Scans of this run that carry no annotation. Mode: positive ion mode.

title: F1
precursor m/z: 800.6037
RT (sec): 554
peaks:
800.6070 <100.0>;
184.0523 <42.3>;
104.0761 <16.8>;
132.0749 <7.6>;
185.0565 <3.2>;
745.4905 <3.1>;
178.0851 <1.8>;
746.4955 <1.5>;
798.5219 <1.4>;
797.5451 <1.4>

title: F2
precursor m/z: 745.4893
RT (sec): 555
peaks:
745.4894 <100.0>;
497.3057 <17.7>;
489.2424 <8.2>;
498.3105 <5.2>;
313.2631 <2.9>;
184.0528 <2.8>;
490.2452 <2.2>;
428.3677 <2.1>;
469.1182 <1.1>;
239.2220 <1.1>;
314.2656 <0.9>;
475.3246 <0.9>;
743.4938 <0.8>;
499.3120 <0.8>;
491.2549 <0.8>;
429.3720 <0.7>;
185.0216 <0.7>;
127.0114 <0.6>

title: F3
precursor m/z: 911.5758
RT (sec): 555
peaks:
911.5763 <100.0>;
659.3630 <5.8>;
655.3318 <2.2>;
660.3655 <2.0>;
313.2620 <1.2>;
314.2672 <0.9>;
749.5192 <0.8>;
656.3350 <0.7>;
909.6152 <0.5>;
661.3746 <0.5>

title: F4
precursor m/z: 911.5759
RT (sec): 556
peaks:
911.5765 <100.0>;
659.3633 <7.2>;
655.3341 <2.7>;
660.3666 <1.9>;
313.2630 <1.2>;
749.5212 <1.0>;
656.3377 <0.8>;
314.2689 <0.8>;
497.3064 <0.6>;
347.0877 <0.5>;
661.3668 <0.5>

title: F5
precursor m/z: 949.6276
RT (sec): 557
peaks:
313.2630 <100.0>;
309.2314 <22.7>;
314.2669 <22.2>;
547.4713 <16.0>;
548.4726 <5.8>;
310.2351 <3.8>;
235.1900 <3.4>

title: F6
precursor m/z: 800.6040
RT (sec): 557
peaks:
800.6083 <100.0>;
184.0526 <43.9>;
104.0764 <14.9>;
132.0747 <6.6>;
185.0549 <2.9>;
798.5314 <2.2>;
178.0860 <2.2>;
105.0795 <1.4>;
797.5286 <1.3>

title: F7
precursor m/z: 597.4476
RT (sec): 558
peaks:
341.1995 <100.0>;
597.4476 <88.5>;
595.4319 <63.2>;
339.1835 <58.9>;
342.2030 <24.8>;
340.1859 <11.8>;
594.4218 <7.6>;
283.1766 <7.2>;
343.2113 <6.3>;
84.9945 <5.5>;
451.2780 <5.0>;
285.1336 <3.5>;
171.0948 <3.1>

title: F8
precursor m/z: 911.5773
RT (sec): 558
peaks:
911.5768 <100.0>;
659.3632 <6.3>;
527.3010 <4.1>;
909.6163 <3.7>;
909.5236 <2.8>;
259.1537 <2.8>;
655.3310 <2.8>;
339.1830 <2.6>;
660.3666 <2.4>;
471.2387 <2.3>;
415.1681 <1.9>;
597.4489 <1.9>;
639.2890 <1.8>;
184.0544 <1.8>;
885.5610 <1.7>;
314.2687 <1.5>;
774.5574 <1.5>;
683.5233 <1.4>

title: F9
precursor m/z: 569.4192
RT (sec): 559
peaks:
569.4194 <100.0>;
567.4022 <33.9>;
145.0770 <26.6>;
219.0815 <26.0>;
295.1596 <20.7>;
267.1588 <19.6>;
133.0738 <19.2>;
149.0718 <18.3>;
159.0931 <18.0>;
175.0892 <17.7>;
119.0574 <17.4>;
173.0739 <16.5>;
157.0775 <16.4>;
203.0875 <15.9>;
313.1653 <15.6>;
121.0363 <15.1>;
161.0730 <15.1>;
315.1833 <15.1>

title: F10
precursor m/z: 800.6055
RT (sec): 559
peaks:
800.6068 <100.0>;
184.0524 <30.8>;
104.0759 <16.2>;
132.0749 <7.7>;
185.0563 <2.6>;
178.0858 <2.2>;
798.5414 <1.7>;
797.5663 <1.7>;
797.5283 <1.6>;
309.2333 <1.3>;
575.4268 <1.2>;
86.0638 <1.2>;
472.3567 <0.9>

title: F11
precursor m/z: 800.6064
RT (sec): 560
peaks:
800.6078 <100.0>;
184.0525 <25.6>;
104.0763 <16.0>;
132.0755 <6.3>;
185.0560 <1.7>;
797.5482 <1.5>;
86.0626 <1.3>;
178.0863 <1.3>;
105.0777 <1.3>;
798.5352 <1.2>;
309.2282 <1.2>;
554.4915 <0.9>;
133.0737 <0.8>;
524.1896 <0.8>;
544.3674 <0.8>

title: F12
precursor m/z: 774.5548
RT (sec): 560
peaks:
774.5529 <100.0>;
346.2617 <1.7>;
771.5108 <1.4>;
104.0763 <1.4>;
612.4983 <1.4>;
184.0517 <0.9>;
772.5070 <0.8>;
132.0744 <0.5>

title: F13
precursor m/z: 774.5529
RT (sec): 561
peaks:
774.5521 <100.0>;
612.4972 <1.9>;
346.2640 <1.5>;
771.5063 <1.0>;
184.0511 <0.8>;
104.0764 <0.8>;
772.5128 <0.6>;
613.5017 <0.6>;
494.3102 <0.6>

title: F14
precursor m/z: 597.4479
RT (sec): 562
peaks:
597.4483 <100.0>;
341.1990 <39.0>;
595.4373 <21.3>;
342.2030 <7.9>;
339.1833 <7.4>;
257.1359 <5.3>;
509.3574 <3.6>;
381.2321 <3.3>;
308.2005 <3.1>;
343.2122 <3.1>;
551.4063 <2.9>;
84.9946 <2.6>;
523.3734 <2.5>;
215.1237 <2.3>;
283.1767 <2.2>;
537.3915 <2.2>;
309.2059 <1.9>;
258.1415 <1.6>

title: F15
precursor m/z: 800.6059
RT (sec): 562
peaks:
800.6066 <100.0>;
184.0523 <20.1>;
104.0758 <18.6>;
132.0756 <7.3>;
797.5344 <1.6>;
185.0561 <1.5>;
798.5231 <1.4>;
798.5789 <1.4>;
86.0628 <1.1>;
178.0859 <1.1>;
280.2505 <1.1>;
797.5956 <1.0>;
355.1786 <1.0>;
472.3584 <0.9>;
544.3674 <0.9>;
572.4923 <0.9>;
105.0805 <0.9>;
371.1761 <0.7>

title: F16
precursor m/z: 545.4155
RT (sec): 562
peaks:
545.4157 <100.0>;
543.3994 <16.1>;
433.3236 <4.8>;
373.2258 <3.3>;
270.2139 <3.1>;
269.2131 <2.8>;
483.3387 <2.7>;
497.3520 <1.9>;
484.3452 <1.9>;
443.3048 <1.6>;
289.1655 <1.4>;
287.1499 <1.4>;
387.2420 <1.3>;
215.0878 <1.3>;
434.3209 <1.0>;
145.0761 <1.0>;
151.0496 <1.0>;
329.1943 <1.0>

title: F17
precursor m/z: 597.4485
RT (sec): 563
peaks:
597.4490 <100.0>;
341.1992 <14.9>;
595.4396 <6.7>;
342.2031 <3.5>;
339.1828 <2.2>;
495.3417 <1.8>;
308.1984 <1.1>;
343.2100 <1.0>;
283.1785 <0.9>;
84.9939 <0.8>;
381.2323 <0.8>;
340.1857 <0.7>;
509.3572 <0.7>;
191.0842 <0.6>;
257.1381 <0.5>;
496.3466 <0.5>

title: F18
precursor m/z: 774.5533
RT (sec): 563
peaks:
774.5539 <100.0>;
184.0530 <7.2>;
104.0763 <6.1>;
771.5061 <3.5>;
772.5056 <3.3>;
612.4998 <2.1>;
132.0756 <1.8>;
346.2636 <1.7>;
772.5889 <1.5>;
714.5040 <1.3>;
428.3703 <1.0>;
575.4237 <1.0>;
121.0752 <0.9>;
352.2494 <0.9>;
613.5029 <0.9>;
149.0689 <0.8>;
84.9951 <0.8>;
353.1576 <0.8>

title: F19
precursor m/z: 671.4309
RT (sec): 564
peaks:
341.1999 <100.0>;
370.2016 <43.8>;
371.2102 <36.8>;
342.2021 <24.4>;
669.4718 <23.3>;
327.1821 <20.9>;
311.1859 <16.2>;
357.1957 <13.5>;
339.1821 <13.4>;
355.1781 <10.3>;
283.1531 <10.0>;
369.1954 <9.5>;
372.2146 <9.1>;
325.2025 <8.5>;
323.1870 <8.3>;
668.4962 <8.3>;
175.0866 <7.6>;
387.2115 <7.3>

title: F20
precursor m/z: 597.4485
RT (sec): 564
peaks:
597.4484 <100.0>;
595.4362 <27.8>;
341.1992 <16.9>;
339.1835 <9.5>;
481.3253 <3.9>;
342.2018 <3.7>;
343.2145 <3.1>;
84.9944 <2.9>;
495.3431 <2.9>;
308.2014 <2.1>;
594.4229 <1.7>;
283.1805 <1.7>;
287.1490 <1.6>;
482.3283 <1.5>;
496.3463 <1.3>;
95.0531 <1.2>;
343.1812 <1.2>;
381.2330 <1.1>

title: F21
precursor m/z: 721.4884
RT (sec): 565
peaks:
721.4881 <100.0>;
184.0518 <20.3>;
469.2722 <17.2>;
493.2758 <7.5>;
719.4881 <6.0>;
470.2772 <4.9>;
718.5581 <3.4>;
104.0767 <2.9>;
185.0579 <2.8>;
494.2782 <2.0>;
718.4934 <2.0>;
285.2296 <2.0>;
355.1789 <1.4>;
447.2926 <1.2>;
91.0053 <1.2>;
497.3068 <1.2>;
581.4512 <1.0>;
101.0411 <1.0>

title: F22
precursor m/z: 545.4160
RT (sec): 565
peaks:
545.4158 <100.0>;
543.3990 <34.3>;
483.3405 <23.1>;
201.0694 <10.5>;
484.3439 <7.6>;
455.3459 <5.4>;
525.3878 <3.3>;
403.3107 <2.5>;
202.0728 <2.3>;
497.3915 <2.1>;
485.3499 <2.0>;
526.3942 <1.8>;
289.1648 <1.8>;
433.3256 <1.8>;
443.3431 <1.8>;
270.2137 <1.7>;
456.3462 <1.6>;
377.2906 <1.6>

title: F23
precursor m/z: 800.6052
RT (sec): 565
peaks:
800.6069 <100.0>;
184.0523 <25.1>;
104.0761 <16.7>;
132.0746 <6.3>;
797.5217 <4.2>;
798.5311 <3.9>;
497.3933 <2.6>;
178.0845 <1.7>;
185.0544 <1.2>;
498.4013 <1.2>;
472.3594 <1.1>;
355.1772 <0.9>

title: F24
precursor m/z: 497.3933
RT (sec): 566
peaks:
497.3932 <100.0>;
253.0252 <3.0>;
309.0888 <2.3>;
123.0124 <1.8>;
495.2538 <1.8>;
235.1136 <1.8>;
135.0887 <1.6>;
181.0635 <1.5>;
494.5576 <1.5>;
123.0499 <1.4>;
494.3947 <1.3>;
495.4700 <1.3>;
147.0927 <1.3>;
223.0756 <1.2>;
135.0537 <1.2>;
145.0793 <1.1>;
365.1582 <1.1>;
253.0918 <1.0>

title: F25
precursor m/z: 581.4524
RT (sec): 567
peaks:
581.4520 <100.0>;
579.4363 <87.1>;
293.1967 <17.4>;
578.4258 <14.8>;
295.2121 <8.5>;
327.1831 <7.8>;
107.0547 <3.8>;
294.2007 <3.3>;
159.0942 <3.2>;
309.2064 <3.1>;
578.5895 <2.9>;
323.1521 <2.8>;
325.1669 <2.6>

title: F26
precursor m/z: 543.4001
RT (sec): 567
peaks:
543.3990 <100.0>;
499.2731 <17.2>;
269.2117 <12.4>;
500.2741 <10.1>;
541.3823 <7.3>;
483.3434 <5.8>;
199.1277 <5.1>;
540.5318 <4.9>;
270.2166 <4.9>;
541.5369 <4.1>;
541.4263 <4.1>;
267.1963 <4.0>;
187.1266 <4.0>;
147.0926 <3.7>;
256.2494 <3.2>;
107.0544 <3.1>;
183.0943 <3.0>;
285.2053 <3.0>

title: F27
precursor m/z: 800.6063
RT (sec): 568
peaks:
800.6066 <100.0>;
184.0521 <23.5>;
104.0760 <16.2>;
132.0752 <6.2>;
798.5177 <2.2>;
797.5330 <2.0>;
185.0538 <1.4>;
798.5909 <1.4>;
105.0794 <1.3>;
178.0858 <1.3>;
355.1772 <1.2>;
472.3578 <1.2>;
544.3627 <1.2>;
361.2661 <0.7>;
133.0780 <0.7>

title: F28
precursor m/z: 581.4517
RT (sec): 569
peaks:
579.4360 <100.0>;
581.4507 <36.7>;
293.1965 <24.8>;
578.4243 <10.4>;
294.1996 <4.6>;
327.1827 <4.3>;
325.2036 <3.7>;
295.2119 <3.7>

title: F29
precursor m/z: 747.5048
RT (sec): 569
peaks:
747.5048 <100.0>;
495.2894 <18.9>;
184.0525 <8.6>;
493.2736 <8.5>;
496.2935 <5.3>;
494.2788 <2.1>;
744.5370 <2.0>;
311.2469 <1.9>;
428.3693 <1.8>;
745.5153 <1.7>;
497.2953 <1.5>;
744.5815 <1.4>;
185.0564 <0.9>;
359.2506 <0.8>;
237.2069 <0.8>;
243.0664 <0.8>;
745.6077 <0.7>;
109.0714 <0.7>

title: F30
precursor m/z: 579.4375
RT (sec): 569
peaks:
579.4374 <100.0>;
293.1965 <27.9>;
577.4218 <24.2>;
294.2007 <5.4>;
576.4125 <4.0>;
291.1799 <3.0>;
295.2094 <2.2>;
149.1080 <1.7>;
309.2097 <1.7>;
107.0545 <1.7>;
121.0734 <1.6>;
325.2029 <1.6>;
161.1091 <1.5>;
147.0901 <1.4>;
327.1821 <1.3>;
119.0564 <1.2>;
133.0742 <1.2>;
145.0756 <1.2>

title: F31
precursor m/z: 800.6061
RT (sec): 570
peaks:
800.6069 <100.0>;
184.0529 <18.5>;
104.0760 <17.8>;
132.0752 <9.1>;
797.5245 <1.6>;
361.2666 <1.4>;
105.0807 <1.3>;
798.5775 <1.2>;
798.5358 <1.2>;
472.3586 <1.2>;
185.0550 <1.1>;
178.0852 <1.0>;
86.0610 <0.9>;
766.5739 <0.8>;
325.2014 <0.7>;
495.2858 <0.7>;
313.2645 <0.6>;
544.3621 <0.6>

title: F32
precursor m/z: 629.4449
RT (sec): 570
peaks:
627.4417 <100.0>;
341.1990 <36.2>;
342.2018 <10.7>;
325.2024 <9.7>;
626.4362 <9.0>;
311.1860 <6.3>;
357.1952 <6.1>;
371.1756 <4.9>;
365.2363 <4.7>;
327.2184 <4.6>;
626.5175 <4.6>;
343.2126 <4.4>;
315.1439 <3.9>;
159.0922 <3.6>;
326.2049 <3.2>;
107.0552 <3.1>

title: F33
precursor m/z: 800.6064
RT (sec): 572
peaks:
800.6078 <100.0>;
104.0765 <17.2>;
184.0520 <16.1>;
132.0752 <8.6>;
798.5597 <2.4>;
178.0869 <1.7>;
797.5308 <1.6>;
133.0778 <1.5>;
86.0619 <1.0>;
747.5054 <0.9>;
185.0548 <0.9>;
325.2025 <0.9>;
105.0795 <0.9>;
629.4564 <0.8>;
696.4603 <0.8>;
472.3596 <0.8>;
544.3598 <0.8>;
697.4642 <0.7>

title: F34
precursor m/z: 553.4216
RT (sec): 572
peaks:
325.2033 <100.0>;
553.4203 <50.8>;
326.2075 <23.5>;
550.6265 <22.1>;
107.0556 <19.5>;
551.6321 <11.9>;
159.0931 <8.9>;
173.1107 <7.3>;
133.0740 <7.2>;
119.0567 <7.0>;
121.0729 <6.4>;
147.0916 <5.7>;
171.0950 <5.4>;
93.0380 <5.1>;
267.1958 <4.6>;
211.1291 <4.4>;
145.0763 <4.4>;
197.1121 <4.4>

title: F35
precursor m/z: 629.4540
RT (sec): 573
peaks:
325.2033 <100.0>;
629.4552 <69.1>;
627.4423 <46.3>;
326.2079 <20.0>;
341.1991 <18.6>;
327.2187 <15.7>;
107.0551 <13.6>;
626.4335 <7.7>;
159.0924 <7.3>;
626.5143 <5.5>;
342.2051 <5.3>;
267.1961 <4.6>;
171.0941 <4.3>;
145.0746 <4.2>;
121.0733 <4.2>;
357.1937 <4.1>;
133.0741 <4.1>;
161.1079 <4.0>

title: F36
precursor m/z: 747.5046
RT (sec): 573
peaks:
747.5051 <100.0>;
497.3061 <14.1>;
491.2581 <5.7>;
498.3102 <4.0>;
184.0518 <3.1>;
313.2621 <2.1>;
492.2608 <1.5>;
314.2677 <0.9>;
495.2899 <0.8>;
499.3119 <0.7>;
745.5630 <0.7>;
475.3230 <0.7>;
239.2203 <0.7>;
185.0211 <0.7>;
745.5175 <0.6>;
744.5433 <0.6>;
493.2716 <0.5>;
428.3673 <0.5>

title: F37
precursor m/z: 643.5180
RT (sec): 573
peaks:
518.4906 <100.0>;
500.4802 <92.9>;
641.4651 <69.0>;
262.2386 <62.6>;
355.1791 <39.9>;
519.4942 <39.6>;
501.4836 <33.4>;
640.4575 <25.8>;
280.2509 <25.1>;
341.2000 <17.7>;
337.1679 <16.9>;
339.1830 <16.9>;
263.2406 <12.6>;
356.1844 <11.3>;
357.1927 <10.9>;
520.5007 <10.6>;
323.1872 <8.8>;
502.4912 <8.3>

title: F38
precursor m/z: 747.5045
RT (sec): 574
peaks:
747.5043 <100.0>;
497.3055 <17.2>;
491.2589 <7.4>;
498.3094 <4.8>;
313.2619 <2.4>;
492.2613 <2.2>;
184.0522 <1.8>;
499.3112 <0.9>;
239.2216 <0.8>;
475.3217 <0.7>;
314.2643 <0.7>;
493.2678 <0.6>;
307.2172 <0.6>;
243.0681 <0.6>

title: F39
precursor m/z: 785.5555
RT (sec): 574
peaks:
313.2626 <100.0>;
307.2155 <23.1>;
314.2662 <21.3>;
233.1733 <13.0>;
215.1620 <9.7>;
545.4539 <8.4>;
184.0528 <7.8>;
149.1075 <5.4>;
135.0903 <5.3>;
308.2188 <5.2>;
546.4562 <3.5>

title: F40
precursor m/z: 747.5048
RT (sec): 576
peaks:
747.5043 <100.0>;
497.3060 <18.4>;
491.2580 <7.4>;
184.0521 <5.9>;
498.3090 <5.5>;
313.2632 <2.0>;
492.2590 <1.9>;
745.5754 <1.0>;
239.2211 <1.0>;
745.5116 <1.0>;
475.3224 <0.9>;
428.3675 <0.9>;
243.0681 <0.9>;
499.3090 <0.7>;
744.5814 <0.7>;
744.5258 <0.7>;
307.2155 <0.7>;
185.0214 <0.6>

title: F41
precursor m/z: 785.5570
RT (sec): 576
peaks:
313.2626 <100.0>;
184.0522 <43.1>;
307.2157 <25.2>;
314.2657 <21.9>;
233.1727 <17.1>;
215.1623 <9.2>;
545.4547 <8.2>;
546.4565 <6.8>;
135.0903 <6.6>;
308.2173 <6.5>;
149.1071 <5.9>;
359.2484 <5.1>;
783.5506 <4.9>;
234.1757 <4.7>;
123.0889 <4.4>;
311.2441 <4.2>;
239.2217 <4.1>;
782.5491 <3.5>

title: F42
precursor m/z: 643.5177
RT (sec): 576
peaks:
500.4793 <100.0>;
518.4908 <91.3>;
262.2381 <60.2>;
339.1837 <51.9>;
641.4685 <45.9>;
501.4833 <41.4>;
519.4945 <40.6>;
641.4284 <38.0>;
280.2502 <25.6>;
341.1994 <16.2>;
356.1872 <14.1>;
340.1883 <13.7>;
263.2405 <12.6>;
355.1772 <10.4>;
520.5012 <10.4>;
640.4700 <10.1>;
323.1881 <10.0>;
502.4871 <9.5>

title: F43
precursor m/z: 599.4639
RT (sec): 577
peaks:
599.4641 <100.0>;
597.4467 <26.8>;
596.4362 <12.4>;
341.1992 <5.5>;
343.2141 <2.1>;
342.2027 <1.4>;
581.4515 <1.1>;
267.1976 <0.8>;
340.1882 <0.8>

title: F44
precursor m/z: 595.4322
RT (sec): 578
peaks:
595.4324 <100.0>;
593.4171 <61.2>;
341.1995 <13.2>;
339.1835 <10.9>;
337.1669 <6.8>;
340.1873 <3.7>;
343.2141 <3.0>;
581.4548 <2.7>;
497.2747 <2.5>;
159.0932 <2.5>;
342.2018 <2.4>

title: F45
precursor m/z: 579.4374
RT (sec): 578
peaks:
579.4363 <100.0>;
325.2033 <70.3>;
577.4229 <30.7>;
293.1964 <17.4>;
326.2068 <15.2>;
107.0551 <13.2>;
133.0739 <8.5>;
159.0930 <8.2>;
267.1975 <7.8>;
147.0926 <6.2>;
295.2101 <5.3>;
135.0903 <4.8>;
325.1666 <4.6>;
323.1900 <4.6>;
419.2294 <4.6>;
93.0375 <4.6>;
121.0726 <4.4>;
173.1101 <4.4>

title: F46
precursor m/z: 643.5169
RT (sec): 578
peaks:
518.4907 <100.0>;
500.4798 <92.1>;
262.2386 <61.3>;
641.4626 <55.5>;
501.4829 <34.8>;
519.4948 <34.0>;
280.2500 <23.4>;
640.4644 <18.6>;
263.2412 <13.2>;
341.1992 <11.8>;
520.5031 <11.5>;
502.4883 <11.4>;
339.1827 <9.9>;
385.2278 <9.0>;
256.2487 <7.5>;
625.5074 <7.2>;
356.1863 <7.0>;
357.1943 <6.9>

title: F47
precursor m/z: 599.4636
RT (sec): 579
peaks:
599.4636 <100.0>;
597.4474 <28.8>;
596.4359 <8.8>;
341.1989 <6.4>;
343.2159 <3.4>;
581.4544 <1.7>;
342.2012 <1.6>;
345.2311 <1.2>;
159.0948 <1.0>;
133.0744 <1.0>;
344.2209 <0.9>;
340.1874 <0.9>;
582.4574 <0.9>

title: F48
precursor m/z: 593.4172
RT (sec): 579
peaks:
593.4177 <100.0>;
339.1827 <33.1>;
591.4418 <16.6>;
337.1674 <13.0>;
341.1985 <7.4>;
340.1888 <5.8>;
355.1783 <5.6>;
147.0924 <5.2>;
338.1704 <3.9>;
590.4430 <3.9>;
145.0759 <2.7>;
305.1959 <2.7>;
177.0673 <2.5>;
121.0726 <2.4>;
107.0535 <2.3>;
159.0936 <2.3>;
133.0739 <2.2>;
135.0895 <2.2>

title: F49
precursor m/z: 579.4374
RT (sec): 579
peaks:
579.4380 <100.0>;
325.2035 <48.2>;
577.4252 <17.3>;
293.1955 <11.7>;
326.2065 <11.0>;
107.0552 <9.0>;
323.1853 <5.8>;
267.1967 <5.1>;
159.0937 <4.1>;
121.0729 <3.9>;
133.0734 <3.6>;
173.1099 <3.4>;
576.4179 <3.2>;
147.0926 <2.9>;
119.0570 <2.8>;
161.1083 <2.7>;
199.1280 <2.7>;
285.2093 <2.5>

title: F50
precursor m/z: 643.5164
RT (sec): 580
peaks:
518.4912 <100.0>;
500.4791 <99.9>;
641.4578 <88.1>;
262.2386 <58.3>;
501.4837 <36.5>;
519.4927 <35.2>;
356.1878 <32.0>;
280.2510 <26.1>;
355.2159 <15.7>;
341.1992 <15.5>;
339.1812 <14.8>;
357.1931 <14.6>;
263.2415 <14.4>;
640.4641 <14.3>;
520.5071 <11.5>;
502.4880 <9.7>;
581.4503 <8.1>;
264.2520 <7.7>

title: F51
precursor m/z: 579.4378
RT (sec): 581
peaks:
579.4365 <100.0>;
325.2030 <47.7>;
577.4229 <36.4>;
107.0556 <13.6>;
293.1957 <11.7>;
326.2055 <9.7>;
576.4274 <8.2>;
133.0733 <7.1>;
159.0927 <6.0>;
105.0387 <5.5>;
173.1109 <5.3>;
323.1871 <5.2>;
267.1984 <4.4>;
147.0921 <4.4>;
121.0707 <4.3>;
145.0775 <4.0>;
161.1087 <3.7>;
109.0714 <3.6>

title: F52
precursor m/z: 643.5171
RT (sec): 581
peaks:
518.4910 <100.0>;
500.4793 <90.9>;
356.1872 <78.5>;
262.2391 <59.2>;
641.4642 <58.3>;
501.4822 <34.9>;
519.4944 <33.2>;
280.2509 <26.0>;
502.4943 <22.6>;
357.1932 <20.9>;
520.5025 <20.1>;
339.1821 <14.3>;
341.1988 <12.1>;
263.2419 <11.4>;
355.2142 <10.8>;
264.2542 <10.7>;
640.4615 <10.6>;
355.1782 <9.5>

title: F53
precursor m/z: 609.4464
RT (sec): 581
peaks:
355.1793 <100.0>;
609.4470 <96.0>;
297.1943 <68.2>;
84.9946 <50.3>;
607.4329 <31.2>;
195.1534 <21.6>;
356.1814 <20.2>;
239.2207 <14.4>;
177.1416 <14.4>;
325.2036 <13.9>;
144.0753 <10.6>;
257.2332 <9.7>;
298.1973 <8.7>;
606.4722 <7.8>;
135.0898 <7.6>;
309.2097 <7.1>;
95.0532 <6.8>;
133.0739 <5.6>

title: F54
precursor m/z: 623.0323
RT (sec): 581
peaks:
623.0311 <100.0>;
540.0038 <85.8>;
477.9845 <35.7>;
558.0150 <28.3>;
393.9621 <20.9>;
475.9897 <20.1>;
455.9860 <17.1>;
413.9713 <13.2>;
621.4532 <12.5>;
541.0060 <9.5>;
331.9436 <8.8>;
339.1832 <8.7>;
341.2010 <8.6>;
353.9448 <7.5>;
457.9827 <7.3>;
351.9517 <6.7>;
415.9660 <6.1>;
620.4529 <5.8>

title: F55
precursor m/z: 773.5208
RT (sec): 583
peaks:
773.5206 <100.0>;
497.3060 <13.9>;
517.2727 <6.4>;
355.0604 <5.6>;
770.5553 <4.4>;
771.5607 <4.4>;
498.3098 <4.1>;
184.0524 <3.9>;
104.0760 <2.4>;
299.0486 <2.3>;
371.0935 <2.2>;
359.0241 <1.9>;
284.9966 <1.7>;
429.0831 <1.6>;
518.2795 <1.5>;
313.2629 <1.3>;
239.2214 <1.3>;
223.0463 <1.2>

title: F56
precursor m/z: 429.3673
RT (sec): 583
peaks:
165.0679 <100.0>;
177.0703 <17.7>;
205.1032 <15.8>;
191.0881 <14.4>;
163.0890 <13.6>;
429.3673 <13.6>;
175.0908 <10.1>;
149.0715 <9.7>;
166.0721 <9.6>;
219.1198 <7.2>;
137.0694 <4.8>;
427.3013 <4.3>;
187.0908 <4.1>;
203.0885 <4.1>;
173.1112 <3.6>;
109.0700 <3.6>;
164.0913 <3.5>;
177.1086 <3.4>

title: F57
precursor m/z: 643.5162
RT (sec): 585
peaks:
641.4717 <100.0>;
500.4805 <80.8>;
518.4914 <80.3>;
502.4930 <58.0>;
520.5055 <49.6>;
264.2544 <48.0>;
262.2381 <45.9>;
280.2512 <37.6>;
519.4940 <36.8>;
501.4833 <36.1>;
640.4781 <33.5>;
356.1842 <24.2>;
385.2284 <19.4>;
341.1966 <16.6>;
355.1799 <15.4>;
357.1935 <14.8>;
503.4996 <14.0>;
337.1673 <12.5>

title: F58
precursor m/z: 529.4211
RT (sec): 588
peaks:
529.4202 <100.0>;
527.4064 <22.8>;
513.3931 <4.2>;
145.0753 <2.8>;
267.1962 <2.7>;
285.2082 <2.3>;
447.3404 <2.3>;
526.3914 <2.3>;
247.0775 <2.0>;
211.1277 <1.7>;
119.0565 <1.6>;
147.0922 <1.5>;
183.0998 <1.3>;
303.2193 <1.3>;
225.1500 <1.3>;
407.3049 <1.3>;
201.1419 <1.2>;
429.3273 <1.1>

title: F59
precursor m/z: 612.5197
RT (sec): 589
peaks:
612.5191 <100.0>;
297.1932 <23.6>;
84.9944 <20.4>;
195.1542 <6.8>;
609.4359 <6.7>;
177.1426 <5.5>;
610.4424 <5.1>;
357.1938 <5.0>;
298.1965 <5.0>;
355.1769 <4.0>;
239.2208 <3.7>;
257.2333 <3.4>;
144.0775 <3.3>;
610.4998 <3.2>;
97.0688 <2.6>;
356.2739 <2.3>;
359.2132 <2.2>;
135.0902 <2.2>

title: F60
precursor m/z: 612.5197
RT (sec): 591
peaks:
612.5182 <100.0>;
297.1942 <21.9>;
84.9941 <14.8>;
609.4437 <10.2>;
355.2154 <9.6>;
610.4429 <8.5>;
195.1546 <7.8>;
357.1944 <4.9>;
355.1793 <4.8>;
610.5001 <4.5>;
177.1418 <4.5>;
325.1665 <4.3>;
298.1974 <4.1>;
144.0758 <3.7>;
327.1834 <3.2>;
239.2192 <3.1>;
301.1659 <2.8>;
356.2703 <2.8>

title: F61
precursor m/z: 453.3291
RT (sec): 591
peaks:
187.0158 <100.0>;
453.3299 <14.2>;
188.0183 <11.9>;
205.0281 <4.3>

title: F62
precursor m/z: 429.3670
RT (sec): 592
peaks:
165.0680 <100.0>;
163.0885 <18.2>;
191.0865 <17.6>;
205.1029 <17.0>;
177.0689 <16.9>;
149.0709 <14.1>;
166.0713 <11.4>;
429.3671 <11.0>;
219.1196 <7.7>;
137.0701 <6.5>;
175.0902 <6.0>;
233.1365 <4.0>;
201.1080 <3.9>;
135.0534 <3.5>;
159.0933 <3.4>;
187.0910 <3.3>

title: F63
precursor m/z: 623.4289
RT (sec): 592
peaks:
623.4277 <100.0>;
540.0037 <56.2>;
477.9853 <24.9>;
558.0135 <18.4>;
475.9904 <12.9>;
455.9853 <11.5>;
339.1844 <10.3>;
621.4484 <10.3>;
393.9620 <10.3>;
541.0082 <8.2>;
415.9666 <7.9>;
367.1811 <7.8>;
413.9698 <6.8>;
341.1974 <6.4>;
331.9435 <6.3>;
351.9502 <4.8>;
289.9322 <4.3>;
457.9791 <4.2>

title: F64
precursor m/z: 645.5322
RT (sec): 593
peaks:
520.5061 <100.0>;
502.4952 <92.3>;
264.2538 <81.0>;
521.5117 <42.0>;
503.4984 <39.2>;
280.2502 <35.9>;
500.4799 <35.3>;
518.4893 <31.7>;
643.4885 <31.0>;
262.2383 <20.8>;
265.2552 <18.0>;
642.4807 <15.3>;
519.4938 <13.0>;
501.4817 <11.5>;
522.5133 <8.9>;
281.2544 <7.1>;
256.2468 <6.4>;
583.4708 <6.2>

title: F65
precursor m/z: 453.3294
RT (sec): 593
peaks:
187.0171 <100.0>;
184.1127 <36.9>;
453.3303 <20.7>;
156.1143 <12.0>;
209.0572 <8.6>;
451.2764 <8.3>;
139.0518 <8.1>;
226.1974 <7.7>;
237.0888 <7.1>;
191.1587 <6.8>;
451.1871 <6.7>;
235.1178 <6.7>;
251.1048 <6.2>;
123.0145 <6.0>;
205.0178 <5.6>;
352.1590 <5.5>;
267.1055 <5.3>;
124.9943 <5.2>

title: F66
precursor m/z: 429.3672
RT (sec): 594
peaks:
165.0679 <100.0>;
205.1030 <16.7>;
177.0690 <16.4>;
429.3667 <15.1>;
163.0890 <15.0>;
191.0866 <14.7>;
149.0718 <10.8>;
166.0714 <9.8>;
219.1207 <7.9>;
175.0900 <7.1>;
137.0698 <5.6>;
201.1065 <4.2>;
177.1066 <3.8>;
135.0543 <3.7>;
187.0916 <3.3>;
164.0921 <3.3>;
233.1370 <3.2>

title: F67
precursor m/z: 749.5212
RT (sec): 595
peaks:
749.5206 <100.0>;
497.3057 <14.6>;
581.4542 <7.0>;
493.2736 <6.9>;
325.2031 <6.7>;
498.3092 <5.0>;
582.4583 <3.1>;
747.5174 <3.0>;
326.2068 <2.5>;
313.2646 <2.4>;
746.5923 <2.0>;
184.0518 <1.5>;
494.2800 <1.4>;
747.5996 <1.3>;
475.3204 <1.0>;
309.2286 <0.9>;
314.2691 <0.9>;
428.3720 <0.9>

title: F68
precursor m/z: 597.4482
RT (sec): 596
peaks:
597.4480 <100.0>;
595.4343 <56.5>;
341.1993 <18.5>;
343.2149 <11.2>;
339.1837 <9.9>;
594.4539 <5.5>;
342.2026 <4.7>;
325.2037 <3.9>;
326.2072 <3.2>;
553.4593 <2.8>;
267.1956 <2.1>;
340.1878 <2.0>;
579.4374 <2.0>;
243.1199 <2.0>;
107.0557 <2.0>;
159.0928 <1.9>

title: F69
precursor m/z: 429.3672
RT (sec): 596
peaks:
165.0680 <100.0>;
177.0693 <21.2>;
205.1040 <20.5>;
163.0885 <18.0>;
429.3666 <17.0>;
191.0869 <14.6>;
166.0713 <14.0>;
149.0712 <12.3>;
219.1205 <8.4>;
175.0902 <7.2>;
137.0694 <5.8>;
187.0910 <4.0>;
427.2938 <3.9>;
201.1069 <3.9>;
317.2413 <3.8>;
135.0540 <3.5>;
233.1340 <3.5>;
159.0923 <3.4>

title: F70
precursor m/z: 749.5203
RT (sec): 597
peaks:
749.5197 <100.0>;
497.3056 <16.2>;
493.2731 <7.5>;
498.3095 <5.0>;
313.2631 <2.2>;
494.2788 <1.6>;
499.3150 <1.0>;
239.2229 <0.9>;
314.2657 <0.9>;
747.5287 <0.7>;
475.3204 <0.6>;
309.2303 <0.5>;
746.5847 <0.5>;
243.0694 <0.5>

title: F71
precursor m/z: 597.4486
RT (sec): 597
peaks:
597.4480 <100.0>;
595.4331 <65.4>;
341.1981 <15.9>;
343.2136 <13.8>;
339.1834 <13.2>;
553.4578 <6.7>;
342.2027 <3.5>;
594.4536 <3.3>;
579.4374 <3.0>;
340.1884 <2.9>;
344.2164 <2.8>;
555.4712 <2.8>;
325.2052 <2.7>;
554.4579 <2.5>;
483.3777 <2.1>

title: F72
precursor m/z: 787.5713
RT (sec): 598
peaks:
313.2628 <100.0>;
309.2312 <23.6>;
314.2660 <19.3>;
547.4705 <14.8>;
548.4744 <6.2>;
310.2350 <4.7>;
217.1776 <3.9>;
235.1886 <3.2>

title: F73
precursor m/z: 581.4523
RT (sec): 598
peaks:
581.4510 <100.0>;
579.4376 <89.3>;
325.2032 <36.0>;
323.1877 <22.1>;
267.1960 <14.4>;
326.2043 <12.2>;
578.4228 <10.3>;
159.0925 <10.0>;
327.2169 <8.0>;
133.0741 <7.7>;
225.1469 <6.8>;
119.0570 <6.6>;
157.0775 <6.6>;
169.0794 <6.3>;
145.0757 <6.2>;
107.0558 <6.2>;
171.0944 <6.0>;
121.0713 <5.8>

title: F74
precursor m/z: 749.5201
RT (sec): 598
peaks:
749.5199 <100.0>;
497.3055 <17.6>;
493.2737 <7.9>;
498.3089 <5.3>;
313.2630 <2.6>;
494.2776 <2.4>;
239.2188 <0.9>;
499.3123 <0.9>;
475.3249 <0.8>;
314.2648 <0.6>;
495.2814 <0.6>;
185.0220 <0.5>

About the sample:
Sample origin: Sarcophyton glaucum
Instrument: maXis
Study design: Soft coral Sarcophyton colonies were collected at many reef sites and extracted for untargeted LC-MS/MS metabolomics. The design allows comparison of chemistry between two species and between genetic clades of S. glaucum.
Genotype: clade D
Method: C18 reverse phase, ESI positive, maXis
Latitude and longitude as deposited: 7.27 N, 134.53 E
Material: soft coral tissue, dried
Extract: dichloromethane-methanol (1:1)
Project: Sarcophyton coral samples from Palau
Repository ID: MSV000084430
